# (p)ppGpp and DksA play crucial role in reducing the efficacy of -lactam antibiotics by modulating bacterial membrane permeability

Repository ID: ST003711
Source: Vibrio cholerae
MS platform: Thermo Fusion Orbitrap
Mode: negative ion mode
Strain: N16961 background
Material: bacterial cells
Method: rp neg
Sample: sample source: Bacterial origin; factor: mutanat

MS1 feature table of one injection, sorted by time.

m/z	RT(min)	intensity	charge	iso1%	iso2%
311.9438	8.58	1.4e4	-	-	-
219.0051	8.58	8.6e3	-	-	-
292.0109	8.58	8.3e3	-	-	-
230.9000	8.58	8.3e3	-	-	-
316.8748	8.58	7.4e3	-	-	-
395.0349	8.58	7.2e3	-	-	-
237.0157	8.58	6.1e3	-	-	-
185.9112	8.58	6.0e3	-	-	-
305.0231	8.61	3.7e4	-	-	-
300.9915	8.61	2.8e4	-	-	-
325.0133	8.61	1.9e4	-	-	-
227.0112	8.61	1.6e4	-	-	-
321.0183	8.61	1.5e4	-	-	-
355.0038	8.61	1.3e4	-	-	-
313.0121	8.61	1.2e4	-	-	-
178.9489	8.61	8.9e3	-	-	-
198.9226	8.61	8.0e3	-	-	-
333.0183	8.64	2.2e4	-	-	-
190.9937	8.64	2.1e4	-	-	-
152.0352	8.64	2.0e4	-	-	-
365.0245	8.64	1.8e4	-	-	-
319.0387	8.64	1.7e4	-	-	-
377.0245	8.64	9.8e3	-	-	-
281.0058	8.64	8.4e3	-	-	-
223.0000	8.67	3.6e4	-	-	-
164.9272	8.67	3.0e4	-	-	-
278.9911	8.67	1.9e4	-	-	-
243.0062	8.67	1.5e4	-	-	-
195.0050	8.67	1.4e4	-	-	-
239.0114	8.67	6.2e3	-	-	-
339.0089	8.70	3.0e4	-	-	-
323.9095	8.70	2.9e4	-	-	-
260.9967	8.70	2.8e4	-	-	-
271.0012	8.70	2.7e4	-	-	-
384.9943	8.70	1.8e4	-	-	-
263.0121	8.70	1.7e4	-	-	-
397.0306	8.70	1.5e4	-	-	-
351.0450	8.70	1.5e4	-	-	-
233.0044	8.70	1.3e4	-	-	-
175.9594	8.70	1.3e4	-	-	-
301.0482	8.70	8.2e3	-	-	-
343.9788	8.70	8.0e3	-	-	-
299.0325	8.70	7.7e3	-	-	-
369.0355	8.73	3.1e4	-	-	-
286.9762	8.73	2.8e4	-	-	-
294.9987	8.73	2.3e4	-	-	-
317.0230	8.73	1.8e4	-	-	-
527.8718	8.73	1.1e4	-	-	-
249.0158	8.73	1.1e4	-	-	-
419.0162	8.73	1.0e4	-	-	-
369.0190	8.73	9.5e3	-	-	-
386.0095	8.73	7.5e3	-	-	-
289.0080	8.76	3.0e4	-	-	-
311.0134	8.76	3.0e4	-	-	-
324.9930	8.76	2.3e4	-	-	-
202.9937	8.76	1.8e4	-	-	-
436.8772	8.76	1.3e4	-	-	-
309.0143	8.76	9.1e3	-	-	-
403.9995	8.76	8.7e3	-	-	-
379.0401	8.76	7.4e3	-	-	-
383.0150	8.79	3.0e4	-	-	-
757.1692	8.79	2.9e4	1	43	-
269.0020	8.79	2.5e4	-	-	-
252.9906	8.79	2.3e4	-	-	-
175.9686	8.79	1.8e4	-	-	-
582.8810	8.79	1.7e4	-	-	-
265.0107	8.79	1.5e4	-	-	-
364.8780	8.79	9.7e3	-	-	-
342.0026	8.79	9.7e3	-	-	-
277.0103	8.79	9.6e3	-	-	-
508.8767	8.79	9.3e3	-	-	-
304.9141	8.79	9.2e3	-	-	-
113.9260	8.79	9.0e3	-	-	-
486.9034	8.79	8.8e3	-	-	-
595.8594	8.79	7.6e3	-	-	-
446.9061	8.82	3.4e4	-	-	-
292.9870	8.82	2.9e4	-	-	-
417.0005	8.82	2.3e4	-	-	-
218.9887	8.82	2.0e4	-	-	-
300.9686	8.82	1.6e4	-	-	-
224.9793	8.82	1.6e4	-	-	-
200.9981	8.82	1.1e4	-	-	-
384.8624	8.82	1.0e4	-	-	-
148.9496	8.82	1.0e4	-	-	-
282.9410	8.82	9.8e3	-	-	-
444.8911	8.82	8.2e3	-	-	-
453.8675	8.82	7.6e3	-	-	-
454.9978	8.82	6.6e3	-	-	-
312.9729	8.85	3.9e4	-	-	-
354.9836	8.85	3.6e4	-	-	-
267.0063	8.85	2.1e4	-	-	-
463.0214	8.85	1.8e4	-	-	-
413.0256	8.85	1.5e4	-	-	-
91.0139	8.85	1.3e4	-	-	-
205.0094	8.85	1.3e4	-	-	-
285.0169	8.85	1.3e4	-	-	-
504.8647	8.85	1.2e4	-	-	-
396.9943	8.85	9.7e3	-	-	-
284.9248	8.85	8.7e3	-	-	-
401.9257	8.88	3.8e4	-	-	-
371.0150	8.88	2.9e4	-	-	-
514.8934	8.88	2.7e4	-	-	-
223.0970	8.88	2.6e4	-	-	-
401.0418	8.88	2.1e4	-	-	-
327.0052	8.88	1.9e4	-	-	-
537.9006	8.88	1.9e4	-	-	-
298.9965	8.88	1.4e4	-	-	-
605.8881	8.88	1.4e4	-	-	-
271.0176	8.88	1.2e4	-	-	-
301.0077	8.88	1.2e4	-	-	-
297.0169	8.88	1.1e4	-	-	-
411.8814	8.88	1.1e4	-	-	-
498.9160	8.88	8.4e3	-	-	-
212.9982	8.88	8.0e3	-	-	-
268.9858	8.91	3.8e4	-	-	-
315.0075	8.91	2.6e4	-	-	-
368.8898	8.91	2.3e4	-	-	-
481.0118	8.91	2.2e4	-	-	-
229.0094	8.91	1.5e4	-	-	-
392.0050	8.91	1.4e4	-	-	-
216.9372	8.91	1.1e4	-	-	-
371.9935	8.91	1.0e4	-	-	-
155.0097	8.91	9.2e3	-	-	-
335.0338	8.91	9.2e3	-	-	-
94.9948	8.94	2.0e4	-	-	-
254.9863	8.94	1.8e4	-	-	-
220.9844	8.94	1.7e4	-	-	-
269.0219	8.94	1.4e4	-	-	-
402.9850	8.94	1.3e4	-	-	-
445.0317	8.94	1.3e4	-	-	-
389.0253	8.94	1.2e4	-	-	-
197.0032	8.94	1.1e4	-	-	-
275.0123	8.94	1.0e4	-	-	-
401.0258	8.94	9.7e3	-	-	-
329.0039	8.97	3.8e4	-	-	-
433.0118	8.97	3.4e4	-	-	-
166.0508	8.97	3.2e4	-	-	-
283.0014	8.97	3.2e4	-	-	-
303.0074	8.97	3.0e4	-	-	-
322.9773	8.97	2.8e4	-	-	-
250.9950	8.97	2.8e4	-	-	-
343.0194	8.97	2.6e4	-	-	-
286.9923	8.97	2.6e4	-	-	-
255.0062	8.97	1.9e4	-	-	-
353.0245	8.97	1.8e4	-	-	-
349.0293	8.97	1.6e4	-	-	-
270.9812	8.97	1.5e4	-	-	-
235.0000	8.97	1.4e4	-	-	-
312.9920	8.97	1.1e4	-	-	-
329.0231	8.97	9.8e3	-	-	-
365.0041	9.00	3.1e4	-	-	-
274.9924	9.00	3.0e4	-	-	-
348.9932	9.00	2.1e4	-	-	-
330.9826	9.00	1.4e4	-	-	-
300.9024	9.00	1.3e4	-	-	-
317.9514	9.00	9.2e3	-	-	-
469.9131	9.03	2.9e4	-	-	-
415.0213	9.03	2.3e4	-	-	-
316.9869	9.03	1.9e4	-	-	-
296.8905	9.03	1.5e4	-	-	-
429.0368	9.03	1.4e4	-	-	-
266.9864	9.03	9.6e3	-	-	-
99.0086	9.03	8.8e3	-	-	-
284.9968	9.06	3.7e4	-	-	-
287.0125	9.06	3.3e4	-	-	-
344.9963	9.06	2.8e4	-	-	-
307.0185	9.06	2.6e4	-	-	-
404.9805	9.06	2.4e4	-	-	-
159.9792	9.06	1.6e4	-	-	-
359.9931	9.06	1.4e4	-	-	-
383.0513	9.06	1.1e4	-	-	-
298.8875	9.06	1.0e4	-	-	-
537.0003	9.06	1.0e4	-	-	-
465.0179	9.09	3.7e4	-	-	-
451.0386	9.09	3.6e4	-	-	-
520.9104	9.09	3.4e4	-	-	-
389.0054	9.09	3.3e4	-	-	-
162.9823	9.09	3.0e4	-	-	-
442.8941	9.09	2.7e4	-	-	-
447.0274	9.09	2.5e4	-	-	-
319.0186	9.09	2.4e4	-	-	-
174.0019	9.09	2.2e4	-	-	-
339.0247	9.09	1.7e4	-	-	-
385.0309	9.09	1.7e4	-	-	-
459.8843	9.09	1.5e4	-	-	-
430.9284	9.09	1.4e4	-	-	-
352.9122	9.09	1.3e4	-	-	-
527.0346	9.09	1.1e4	-	-	-
469.0132	9.09	1.1e4	-	-	-
228.9029	9.09	9.8e3	-	-	-
301.0281	9.09	9.6e3	-	-	-
272.9968	9.12	3.5e4	-	-	-
312.9908	9.12	2.7e4	-	-	-
399.0260	9.12	2.6e4	-	-	-
588.8980	9.12	2.0e4	-	-	-
342.9836	9.12	2.0e4	-	-	-
214.9937	9.12	2.0e4	-	-	-
299.0123	9.12	1.8e4	-	-	-
293.0027	9.12	1.7e4	-	-	-
362.9411	9.15	3.5e4	-	-	-
